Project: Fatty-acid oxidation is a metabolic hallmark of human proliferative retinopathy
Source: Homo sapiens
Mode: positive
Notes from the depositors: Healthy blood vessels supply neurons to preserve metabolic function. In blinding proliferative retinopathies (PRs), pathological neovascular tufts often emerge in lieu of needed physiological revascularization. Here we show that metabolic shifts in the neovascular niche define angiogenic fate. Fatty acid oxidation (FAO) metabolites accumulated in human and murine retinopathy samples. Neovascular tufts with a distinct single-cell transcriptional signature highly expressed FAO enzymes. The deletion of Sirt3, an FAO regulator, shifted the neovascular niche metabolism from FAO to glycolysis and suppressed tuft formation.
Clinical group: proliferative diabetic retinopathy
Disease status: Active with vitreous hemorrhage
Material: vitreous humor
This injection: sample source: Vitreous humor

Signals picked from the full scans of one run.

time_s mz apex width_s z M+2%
116 173.096 2.1e5 4 - -
116 203.106 2.0e5 3 - -
116 145.101 1.9e5 6 - -
116 414.984 1.7e5 3 - -
116 108.058 1.5e5 3 - -
117 147.065 1.1e6 4 - -
117 279.123 4.6e5 4 - -
117 275.258 4.3e5 4 - -
117 165.076 2.8e5 3 - -
117 376.233 2.6e5 12 - -
117 104.052 2.5e5 4 - -
117 145.049 2.0e5 3 - -
117 133.063 1.9e5 3 - -
117 85.028 1.8e5 8 - -
117 132.081 1.5e5 2 - -
117 414.247 1.2e5 3 - -
117 392.228 4.1e5 9 - -
117 278.160 3.9e5 6 - -
117 416.226 3.2e5 4 - -
117 340.357 3.1e5 3 - -
117 320.206 2.8e5 5 - -
117 375.201 2.6e5 4 - -
117 321.315 2.0e5 3 - -
117 514.316 1.4e5 5 - -
118 181.159 4.6e5 4 - -
118 252.144 3.5e5 3 - -
118 245.175 3.3e5 3 - -
118 128.107 2.2e5 6 - -
118 164.079 2.2e5 4 - -
118 200.201 2.0e5 4 - -
118 217.122 1.9e5 3 - -
118 450.233 1.8e5 4 - -
118 151.148 1.7e5 4 - -
118 415.441 1.3e5 4 - -
118 173.132 1.8e6 3 1 -
118 383.327 1.7e6 3 1 -
118 193.159 1.2e6 4 1 -
118 211.169 1.2e6 4 1 -
118 175.148 8.6e5 4 1 -
118 237.185 8.1e5 5 1 -
118 163.148 7.9e5 4 - -
118 227.164 5.9e5 3 - -
118 260.149 5.5e5 7 - -
118 254.211 4.6e5 4 - -
118 450.269 4.0e5 4 - -
118 286.144 3.9e5 3 - -
118 273.133 3.1e5 3 - -
118 256.227 3.0e5 6 - -
118 224.164 3.0e5 4 - -
118 368.316 2.4e5 7 - -
118 242.175 2.3e5 4 - -
118 131.085 2.2e5 6 - -
118 94.065 2.1e5 5 - -
118 204.123 1.7e5 3 - -
118 312.326 1.6e5 3 - -
118 201.164 1.4e5 3 - -
118 367.201 1.2e5 4 - -
119 218.117 5.9e5 6 1 -
119 247.227 4.8e5 3 - -
119 310.310 4.3e5 3 - -
119 408.308 3.5e5 3 - -
119 170.154 3.4e5 4 - -
119 431.384 3.2e5 3 - -
119 234.133 2.8e5 6 - -
119 381.217 2.7e5 6 - -
119 143.070 2.7e5 15 - -
119 250.178 1.4e5 2 - -
119 116.079 1.2e5 6 - -
119 478.197 4.6e5 4 - -
119 329.157 3.8e5 4 - -
119 190.122 3.5e5 6 - -
119 332.207 3.3e5 6 - -
119 359.206 2.9e5 3 - -
119 315.180 2.8e5 3 - -
119 352.233 2.4e5 4 - -
119 355.295 2.0e5 3 - -
119 508.311 1.8e5 4 - -
119 337.205 1.5e5 3 - -
119 269.128 1.3e5 5 - -
120 85.076 3.9e5 2 - -
120 401.337 3.8e5 4 - -
120 233.211 2.5e5 3 - -
120 324.202 2.1e5 3 - -
120 289.164 1.6e5 3 - -
120 110.071 1.5e5 3 - -
120 232.118 1.3e5 3 - -
120 192.138 1.8e6 3 1 -
120 282.279 1.1e6 3 1 -
120 279.019 7.3e5 4 - -
120 284.295 6.4e5 4 1 -
120 292.175 3.1e5 7 - -
120 273.088 3.0e5 5 - -
120 364.233 2.2e5 4 - -
121 327.264 1.8e6 4 1 -
121 431.315 1.6e6 4 1 -
121 336.201 9.8e5 5 - -
121 399.322 9.3e5 4 1 -
121 473.155 2.7e5 3 - -
121 617.216 1.9e5 2 - -
121 295.014 1.9e5 3 - -
